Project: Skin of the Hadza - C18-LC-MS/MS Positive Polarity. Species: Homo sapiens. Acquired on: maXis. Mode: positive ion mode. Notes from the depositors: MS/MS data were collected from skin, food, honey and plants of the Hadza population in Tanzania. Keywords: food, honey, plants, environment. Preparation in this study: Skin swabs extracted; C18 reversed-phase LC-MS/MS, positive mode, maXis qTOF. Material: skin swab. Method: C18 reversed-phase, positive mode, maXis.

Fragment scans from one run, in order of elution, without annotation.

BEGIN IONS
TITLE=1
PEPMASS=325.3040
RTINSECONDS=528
90.9728 18
98.9574 20
125.1276 29
185.8815 20
212.0835 23
219.2040 18
281.2065 18
285.2617 17
323.2816 18
325.3044 100
END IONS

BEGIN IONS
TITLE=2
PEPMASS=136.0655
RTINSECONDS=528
108.0760 16
110.0526 20
118.9672 25
136.0674 100
END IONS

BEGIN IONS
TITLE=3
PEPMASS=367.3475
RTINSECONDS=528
99.0741 34
99.0880 37
164.0949 34
199.9532 65
279.1300 35
307.2545 34
323.3390 33
365.1199 40
365.3284 64
367.3507 100
END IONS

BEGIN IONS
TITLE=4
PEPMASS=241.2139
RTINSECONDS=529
101.0710 21
113.1252 3
114.8487 5
169.9738 6
184.1859 5
197.1527 13
200.0694 12
202.8886 8
241.2161 100
END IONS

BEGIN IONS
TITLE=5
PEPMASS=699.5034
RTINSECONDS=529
117.0840 89
205.0921 75
226.9451 78
244.1639 72
253.2774 100
287.8398 76
307.2303 73
369.3847 86
589.6323 73
679.4357 89
END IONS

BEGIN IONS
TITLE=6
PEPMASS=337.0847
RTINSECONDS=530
95.0800 24
162.9023 26
195.0835 24
207.2010 21
209.0941 22
252.1399 22
292.2780 22
293.3020 20
294.2957 24
337.0824 100
END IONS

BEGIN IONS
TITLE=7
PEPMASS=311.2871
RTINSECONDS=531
154.1495 52
162.8998 66
185.8784 48
192.0685 71
212.0859 51
242.9284 52
269.7856 88
295.1333 83
309.2749 70
311.2881 100
END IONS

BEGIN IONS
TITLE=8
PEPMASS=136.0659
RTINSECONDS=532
125.0002 56
136.0665 100
END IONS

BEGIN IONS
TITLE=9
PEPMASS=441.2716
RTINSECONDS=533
132.9833 83
212.0848 79
236.0630 72
236.1415 92
315.1397 81
353.6535 100
356.7635 87
390.6924 76
400.3277 74
439.4826 86
END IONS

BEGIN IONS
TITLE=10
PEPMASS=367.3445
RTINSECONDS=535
111.1104 20
125.1239 17
163.1419 18
169.1174 19
185.8739 20
187.0766 20
192.0997 25
306.1646 19
322.3151 21
367.3431 100
END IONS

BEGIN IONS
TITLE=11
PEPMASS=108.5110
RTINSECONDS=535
107.9590 39
108.0751 100
END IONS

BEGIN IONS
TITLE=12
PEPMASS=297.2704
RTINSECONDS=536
101.0715 58
135.9610 39
200.0467 47
214.0945 42
230.1275 39
252.8533 56
254.2563 40
271.8172 61
283.1673 45
297.2712 100
END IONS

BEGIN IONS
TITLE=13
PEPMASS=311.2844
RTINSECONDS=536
101.0655 35
107.9587 33
159.0712 35
172.0798 34
174.0492 33
242.9130 44
268.2777 36
269.1654 33
309.1138 45
311.2862 100
END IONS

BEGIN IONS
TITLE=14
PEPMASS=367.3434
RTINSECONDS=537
83.0058 19
123.0726 23
233.2106 21
240.2090 23
329.1166 24
350.3111 19
365.1057 35
365.1495 23
365.3214 26
367.3407 100
END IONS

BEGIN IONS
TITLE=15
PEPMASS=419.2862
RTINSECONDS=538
85.0958 49
127.1393 100
128.1584 28
149.0128 68
150.0143 36
167.0226 51
168.0272 19
216.9062 28
291.9372 20
376.2918 37
END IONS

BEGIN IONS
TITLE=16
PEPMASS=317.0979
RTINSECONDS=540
107.9573 19
112.8884 27
145.0654 17
205.1280 21
207.0374 16
270.0783 26
270.8238 19
302.0956 23
315.1044 18
317.1021 100
END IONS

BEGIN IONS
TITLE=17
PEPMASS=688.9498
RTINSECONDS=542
90.9731 28
117.0827 34
154.0579 24
191.8943 23
293.1913 26
311.3102 23
351.1635 28
513.2729 29
686.9554 34
688.9471 100
END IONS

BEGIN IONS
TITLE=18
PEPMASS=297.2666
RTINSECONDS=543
161.0016 15
180.9637 19
181.1430 20
184.8727 24
214.0882 32
250.8298 17
252.8522 22
254.2609 20
281.1372 24
297.2660 100
END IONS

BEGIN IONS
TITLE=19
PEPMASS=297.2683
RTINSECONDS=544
97.0304 21
111.1124 24
184.8760 43
233.8836 22
238.8812 25
254.2675 22
256.2490 20
257.0962 23
263.1403 34
297.2702 100
END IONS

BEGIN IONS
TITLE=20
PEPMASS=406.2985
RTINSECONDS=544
90.9681 27
181.0518 31
184.8784 26
198.0424 31
200.9347 27
303.1942 30
360.2933 31
362.2807 36
404.2883 39
406.2991 100
END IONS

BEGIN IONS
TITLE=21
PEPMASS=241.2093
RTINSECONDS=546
90.9689 13
94.0621 22
107.9577 18
142.0562 16
169.0740 9
183.0338 7
186.2079 13
198.2073 20
208.0674 16
241.2092 100
END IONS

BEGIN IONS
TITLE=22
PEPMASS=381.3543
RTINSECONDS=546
86.0908 47
107.9660 40
111.0324 50
184.1490 42
337.3074 38
338.3100 95
338.9754 45
362.3210 39
379.1641 39
381.3520 100
END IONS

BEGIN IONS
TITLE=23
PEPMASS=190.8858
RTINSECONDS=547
119.0396 100
126.0692 9
132.9778 98
137.0839 65
146.0023 87
150.0660 16
173.0757 82
174.0448 73
190.8866 91
END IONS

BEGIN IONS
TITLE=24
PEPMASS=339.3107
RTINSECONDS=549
111.1138 26
149.1247 30
167.1378 28
168.1546 20
171.1402 21
184.8702 29
242.8296 21
299.9202 23
337.0732 34
339.3096 100
END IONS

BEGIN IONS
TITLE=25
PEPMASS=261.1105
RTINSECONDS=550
123.0954 6
134.9920 7
145.0642 7
166.0496 7
184.0675 6
192.1325 6
205.0835 8
245.0995 6
251.8936 7
261.1117 100
END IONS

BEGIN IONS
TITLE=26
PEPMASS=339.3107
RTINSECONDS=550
128.0972 28
157.1293 22
197.1946 23
213.1757 21
218.0985 20
224.0667 19
252.8474 20
270.2720 21
337.2962 26
339.3127 100
END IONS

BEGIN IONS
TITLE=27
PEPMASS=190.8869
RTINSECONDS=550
82.9994 80
118.0269 69
119.0355 100
122.0697 41
123.9638 82
131.0755 75
148.1478 64
153.1327 18
172.1584 8
END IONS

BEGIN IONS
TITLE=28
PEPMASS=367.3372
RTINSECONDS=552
165.1488 35
198.1532 36
241.2176 33
252.8535 33
282.2563 33
321.2932 35
332.2034 35
350.3219 35
365.3302 43
367.3356 100
END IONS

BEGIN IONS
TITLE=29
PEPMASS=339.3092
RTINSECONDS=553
86.0995 15
133.9749 14
184.8798 14
224.1912 18
252.8721 18
255.0392 14
296.2921 14
304.7831 15
333.8211 19
339.3082 100
END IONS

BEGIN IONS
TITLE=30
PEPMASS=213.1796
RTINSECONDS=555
97.0962 26
111.0442 35
134.0829 46
159.0886 30
170.0695 29
174.0516 25
186.0872 34
195.0696 23
196.9260 23
213.1784 100
END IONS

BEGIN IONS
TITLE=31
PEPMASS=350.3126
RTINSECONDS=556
109.0939 7
111.1048 7
123.0676 6
135.1069 6
170.1809 6
220.1900 6
220.9164 6
230.1234 6
308.3032 7
350.3136 100
END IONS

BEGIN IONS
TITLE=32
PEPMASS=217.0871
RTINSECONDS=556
80.9399 7
82.9356 8
90.9701 8
109.0793 9
127.9639 4
128.0404 1
145.1186 9
158.1420 7
190.0868 8
217.0879 100
END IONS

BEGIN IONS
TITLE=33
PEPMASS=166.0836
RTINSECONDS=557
82.0147 7
82.9337 5
86.0181 8
124.0769 71
125.0750 10
126.0749 4
148.0768 7
161.1814 6
166.0837 100
END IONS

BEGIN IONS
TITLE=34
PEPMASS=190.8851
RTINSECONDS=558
87.0371 73
92.0407 20
94.0158 35
119.0349 100
131.0748 51
138.8974 27
148.0792 44
149.0897 47
173.0848 45
174.0775 26
END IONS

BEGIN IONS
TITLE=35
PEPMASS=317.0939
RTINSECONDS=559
131.0428 49
184.8724 75
219.1583 52
227.0990 46
271.1534 61
272.0020 49
277.1940 43
315.0921 42
315.1484 42
317.0923 100
END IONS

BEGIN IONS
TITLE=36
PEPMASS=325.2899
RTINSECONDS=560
90.9699 13
97.0888 11
101.0585 11
158.9510 25
158.9876 10
180.0937 13
267.1351 10
280.2840 11
307.1287 9
325.2903 100
END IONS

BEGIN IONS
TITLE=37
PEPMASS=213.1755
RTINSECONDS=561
168.0996 37
173.0537 21
195.1082 29
202.7799 18
213.1734 100
END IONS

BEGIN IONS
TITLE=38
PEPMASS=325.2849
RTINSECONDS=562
90.9699 13
97.0894 12
98.9772 14
99.1038 12
125.1201 12
130.1124 13
209.0877 12
263.8371 13
281.2262 12
325.2838 100
END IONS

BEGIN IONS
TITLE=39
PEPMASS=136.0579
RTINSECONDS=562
119.0728 47
133.9570 20
136.0565 100
END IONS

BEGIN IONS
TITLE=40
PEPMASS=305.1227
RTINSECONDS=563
129.0890 12
138.8931 9
177.0012 9
184.9682 7
190.8820 10
257.0920 8
269.0739 7
293.8256 7
303.1053 8
305.1224 100
END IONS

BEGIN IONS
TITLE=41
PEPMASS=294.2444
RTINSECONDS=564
90.9652 30
151.0897 22
158.9450 100
206.1394 17
226.9250 70
227.0623 19
250.2276 20
265.2177 23
275.1540 23
294.2429 49
END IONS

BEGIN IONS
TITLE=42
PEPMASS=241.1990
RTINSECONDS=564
111.1030 16
141.8321 11
171.0813 8
181.0919 9
184.8708 7
197.1394 10
223.0828 9
225.0946 9
226.0860 8
241.1986 100
END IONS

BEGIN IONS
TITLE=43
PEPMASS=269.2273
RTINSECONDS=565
101.0542 32
132.9708 24
134.9853 44
136.0605 29
178.0203 25
178.9606 24
203.0052 24
210.0360 25
226.2251 42
269.2281 100
END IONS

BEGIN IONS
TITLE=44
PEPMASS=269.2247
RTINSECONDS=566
95.0755 19
98.9663 22
104.9824 22
134.9853 34
142.0519 19
172.0743 39
192.0471 24
226.1286 22
226.2287 19
269.2248 100
END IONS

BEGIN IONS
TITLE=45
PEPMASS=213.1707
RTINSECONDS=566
133.0690 30
140.1038 42
145.0244 20
154.0403 33
154.0748 26
168.0930 31
170.0697 36
170.1640 46
198.0806 47
213.1700 100
END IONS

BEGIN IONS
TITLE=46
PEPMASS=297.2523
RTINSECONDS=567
97.0882 15
162.0392 14
183.0328 15
184.8663 15
212.0476 16
227.9236 17
252.8444 27
254.1050 15
283.1481 16
297.2526 100
END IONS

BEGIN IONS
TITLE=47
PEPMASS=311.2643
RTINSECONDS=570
97.0895 33
134.9895 28
143.0974 26
175.0858 27
176.9215 28
187.0855 27
226.9447 27
272.1272 28
309.2438 39
311.2628 100
END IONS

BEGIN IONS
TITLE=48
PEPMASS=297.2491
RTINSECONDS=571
90.9749 19
131.0590 18
171.1278 18
172.1331 16
226.9140 16
254.2578 17
280.2304 18
282.1072 16
295.2357 20
297.2520 100
END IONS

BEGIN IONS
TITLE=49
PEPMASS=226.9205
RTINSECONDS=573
90.9637 100
116.0391 22
120.0544 12
125.0189 15
145.0220 9
158.9434 76
161.9460 14
192.1128 9
223.9195 14
226.9196 12
END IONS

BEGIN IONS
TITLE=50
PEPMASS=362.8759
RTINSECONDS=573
90.9631 28
129.0815 25
158.9411 100
226.9220 95
243.0683 29
276.0816 22
291.1667 25
319.1649 22
361.0975 65
361.1659 23
END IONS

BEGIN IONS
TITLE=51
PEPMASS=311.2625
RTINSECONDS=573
107.9496 53
143.0956 59
176.0145 59
239.1086 46
243.8991 58
264.8288 46
273.1002 44
307.2975 50
309.3047 50
311.2623 100
END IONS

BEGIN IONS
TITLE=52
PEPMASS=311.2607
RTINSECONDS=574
90.9686 30
102.0555 25
156.1515 27
158.9407 36
171.1241 22
191.0857 29
240.0648 31
267.1039 26
294.1143 23
311.2622 100
END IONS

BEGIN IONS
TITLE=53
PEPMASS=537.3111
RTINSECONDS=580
90.9617 6
145.0029 5
192.9233 5
221.0986 5
244.1975 6
272.2195 6
276.1100 7
346.9632 5
535.4189 5
537.3111 100
END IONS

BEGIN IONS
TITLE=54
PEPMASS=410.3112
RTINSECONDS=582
202.1411 26
274.8374 31
333.2603 33
348.2773 31
350.2876 42
351.2733 26
376.2656 42
393.2886 31
408.3076 26
410.3093 100
END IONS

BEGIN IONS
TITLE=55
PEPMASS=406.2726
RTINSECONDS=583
132.9862 24
134.9836 31
160.9982 22
221.1401 25
268.0667 21
275.1996 23
303.9394 21
360.2738 26
361.2771 25
406.2725 100
END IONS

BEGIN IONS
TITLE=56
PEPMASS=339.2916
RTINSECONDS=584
85.0929 16
111.1080 18
115.0655 16
163.1284 18
198.0396 17
226.9180 19
324.2128 20
337.0545 25
337.2762 30
339.2936 100
END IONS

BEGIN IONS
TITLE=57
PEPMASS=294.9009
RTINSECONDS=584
90.9659 44
99.0683 16
158.9404 39
213.0841 19
219.1808 21
223.1425 20
226.9218 100
226.9659 41
227.9224 17
235.9973 18
END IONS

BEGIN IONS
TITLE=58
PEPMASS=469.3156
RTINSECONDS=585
107.0427 40
158.9431 25
184.8653 35
196.9389 25
208.0846 28
216.8966 48
284.7794 31
440.1574 26
467.2845 44
469.3174 100
END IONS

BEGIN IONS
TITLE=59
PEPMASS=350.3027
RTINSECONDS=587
111.1090 4
124.0751 4
137.1248 6
216.8997 5
235.2180 5
241.2012 5
264.2318 4
321.2818 4
328.7205 4
350.3026 100
END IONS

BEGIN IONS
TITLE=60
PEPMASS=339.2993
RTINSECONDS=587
83.0784 15
87.0330 15
101.0605 16
165.1516 19
174.0417 14
204.0053 14
278.1215 15
322.2680 14
337.0705 20
339.2986 100
END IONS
